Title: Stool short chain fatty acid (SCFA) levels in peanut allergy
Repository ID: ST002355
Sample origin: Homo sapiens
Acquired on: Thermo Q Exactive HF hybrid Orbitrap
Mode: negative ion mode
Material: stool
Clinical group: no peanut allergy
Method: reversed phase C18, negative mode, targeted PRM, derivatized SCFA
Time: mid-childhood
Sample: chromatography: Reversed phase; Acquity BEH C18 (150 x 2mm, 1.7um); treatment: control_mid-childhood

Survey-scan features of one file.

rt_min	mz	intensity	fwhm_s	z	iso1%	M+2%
8.03	170.987	2.3e4	4	-	-	-
8.03	186.998	1.9e4	5	-	-	-
8.03	340.104	1.9e4	4	-	-	-
8.03	203.013	1.9e4	12	-	-	-
8.03	305.034	1.8e4	4	-	-	-
8.03	219.044	1.6e4	2	-	-	-
8.03	413.026	1.6e4	6	-	-	-
8.04	180.923	2.7e4	6	-	-	-
8.04	325.032	2.4e4	3	-	-	-
8.04	334.025	2.3e4	4	-	-	-
8.04	220.913	2.2e4	12	-	-	-
8.04	263.005	2.1e4	3	-	-	-
8.04	371.015	1.7e4	3	-	-	-
8.04	158.892	1.4e4	4	-	-	-
8.05	237.035	2.7e4	2	-	-	-
8.05	200.998	2.5e4	5	-	-	-
8.05	365.025	1.7e4	3	-	-	-
8.06	289.100	2.6e4	4	-	-	-
8.06	452.923	2.6e4	3	-	-	-
8.06	263.157	2.2e4	2	-	-	-
8.06	395.020	1.9e4	4	-	-	-
8.06	371.106	1.9e4	3	-	-	-
8.06	189.888	1.7e4	3	-	-	-
8.06	449.135	1.6e4	4	-	-	-
8.06	403.113	2.7e4	3	-	-	-
8.06	313.032	2.3e4	4	-	-	-
8.06	287.016	2.0e4	5	-	-	-
8.06	298.996	2.0e4	5	-	-	-
8.06	485.183	1.3e4	2	-	-	-
8.07	240.929	2.6e4	7	-	-	-
8.07	196.984	2.5e4	50	-	-	-
8.07	235.861	2.5e4	13	-	-	-
8.07	212.979	2.2e4	6	-	-	-
8.07	400.014	1.7e4	5	-	-	-
8.07	301.123	1.7e4	3	-	-	-
8.08	288.992	2.4e4	11	-	-	-
8.08	384.994	2.0e4	1	-	-	-
8.08	413.026	1.7e4	3	-	-	-
8.08	391.002	1.1e4	1	-	-	-
8.08	187.018	2.1e4	8	-	-	-
